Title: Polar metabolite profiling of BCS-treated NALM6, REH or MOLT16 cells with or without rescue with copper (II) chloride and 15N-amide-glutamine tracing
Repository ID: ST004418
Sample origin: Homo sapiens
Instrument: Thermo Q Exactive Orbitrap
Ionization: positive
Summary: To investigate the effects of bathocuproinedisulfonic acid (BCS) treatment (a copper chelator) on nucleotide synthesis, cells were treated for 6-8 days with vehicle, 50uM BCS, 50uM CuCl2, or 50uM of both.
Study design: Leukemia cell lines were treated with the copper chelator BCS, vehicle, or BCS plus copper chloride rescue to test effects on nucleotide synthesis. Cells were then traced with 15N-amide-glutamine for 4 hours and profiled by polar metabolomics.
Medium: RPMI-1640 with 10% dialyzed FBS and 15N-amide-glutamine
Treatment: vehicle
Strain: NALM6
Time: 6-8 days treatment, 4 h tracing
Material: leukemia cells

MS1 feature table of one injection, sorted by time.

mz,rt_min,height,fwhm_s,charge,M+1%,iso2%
133.063,8.66,3.0e5,15,-,-,-
239.139,8.66,2.9e5,71,-,-,-
393.049,8.66,2.9e5,9,-,-,-
174.998,8.66,2.7e5,13,-,-,-
721.051,8.66,2.6e5,9,-,-,-
268.102,8.66,2.6e5,21,-,-,-
332.094,8.66,2.5e5,13,-,-,-
128.034,8.66,2.5e5,28,-,-,-
501.053,8.66,2.4e5,9,-,-,-
442.058,8.66,2.2e5,10,-,-,-
124.073,8.66,2.1e5,10,-,-,-
283.048,8.66,2.1e5,9,-,-,-
450.047,8.66,2.0e5,4,-,-,-
287.043,8.66,2.0e5,10,-,-,-
154.050,8.66,2.0e5,22,-,-,-
395.045,8.66,1.9e5,12,-,-,-
236.998,8.66,1.8e5,10,-,-,-
170.045,8.66,1.7e5,15,-,-,-
189.051,8.66,1.6e5,22,-,-,-
311.108,8.66,1.5e5,9,-,-,-
191.103,8.66,1.4e5,16,-,-,-
79.229,8.66,1.4e5,9,-,-,-
344.039,8.66,1.2e5,7,-,-,-
194.085,8.66,1.2e5,84,-,-,-
503.051,8.66,1.2e5,6,-,-,-
79.007,8.66,1.1e5,6,-,-,-
382.077,8.66,1.1e5,24,-,-,-
396.112,8.66,1.0e5,25,-,-,-
410.072,8.66,9.9e4,13,-,-,-
605.061,8.66,9.5e4,7,-,-,-
152.082,8.66,7.6e4,10,-,-,-
204.064,8.66,7.1e4,10,-,-,-
98.071,8.69,4.3e5,7,-,-,-
98.984,8.69,2.4e5,6,-,-,-
402.131,8.69,1.3e5,10,-,-,-
213.048,8.69,1.2e5,27,-,-,-
182.045,8.69,9.4e4,38,-,-,-
168.069,8.69,7.5e4,13,-,-,-
458.122,8.71,1.3e5,15,-,-,-
141.999,8.74,4.1e5,18,-,-,-
721.503,8.74,2.8e5,10,-,-,-
135.096,8.74,2.3e5,9,-,-,-
72.056,8.74,2.1e5,13,-,-,-
444.378,8.74,1.5e5,30,-,-,-
255.058,8.76,3.6e5,13,-,-,-
197.056,8.76,3.0e5,15,-,-,-
314.107,8.76,2.5e5,13,-,-,-
283.109,8.76,2.3e5,13,-,-,-
113.035,8.76,1.8e5,21,-,-,-
393.101,8.76,1.7e5,21,-,-,-
262.102,8.76,1.4e5,12,-,-,-
102.091,8.76,1.3e5,25,-,-,-
377.165,8.76,1.1e5,12,-,-,-
205.086,8.76,9.8e4,34,-,-,-
90.091,8.76,8.9e4,95,-,-,-
190.130,8.76,8.1e4,13,-,-,-
145.050,8.76,7.1e4,18,-,-,-
123.092,8.76,7.1e4,19,-,-,-
70.065,8.76,6.4e4,12,-,-,-
122.096,8.79,6.7e5,164,-,-,-
114.066,8.79,6.2e5,15,-,-,-
432.142,8.79,5.5e5,12,-,-,-
499.216,8.79,3.2e5,9,-,-,-
361.086,8.79,2.9e5,18,-,-,-
71.073,8.79,2.9e5,7,-,-,-
389.178,8.79,2.2e5,12,-,-,-
676.058,8.79,2.2e5,7,-,-,-
322.123,8.79,2.1e5,13,-,-,-
337.089,8.79,2.0e5,12,-,-,-
294.108,8.79,1.9e5,12,-,-,-
431.145,8.79,1.8e5,10,-,-,-
122.071,8.79,1.6e5,30,-,-,-
166.062,8.79,1.6e5,12,-,-,-
251.185,8.79,1.5e5,32,-,-,-
199.060,8.79,1.5e5,16,-,-,-
421.334,8.79,1.5e5,10,-,-,-
309.226,8.79,1.4e5,10,-,-,-
199.144,8.79,1.4e5,53,-,-,-
518.256,8.79,1.3e5,16,-,-,-
537.194,8.79,1.0e5,10,-,-,-
228.232,8.79,1.0e5,247,-,-,-
130.087,8.79,9.3e4,13,-,-,-
161.165,8.79,8.1e4,15,-,-,-
515.213,8.81,5.2e5,10,-,-,-
98.984,8.81,4.8e5,13,-,-,-
296.064,8.81,4.6e5,13,-,-,-
86.096,8.81,4.1e5,13,-,-,-
612.167,8.81,3.5e5,6,-,-,-
87.079,8.81,2.1e5,12,-,-,-
288.054,8.81,1.6e5,15,-,-,-
221.018,8.81,1.6e5,15,-,-,-
147.092,8.81,1.6e5,109,-,-,-
240.099,8.81,1.3e5,15,-,-,-
138.066,8.81,1.1e5,22,-,-,-
115.050,8.81,1.0e5,19,-,-,-
136.076,8.81,8.0e4,10,-,-,-
338.084,8.81,7.4e4,15,-,-,-
316.161,8.84,2.0e5,10,-,-,-
461.358,8.84,1.6e5,10,-,-,-
264.070,8.84,1.1e5,18,-,-,-
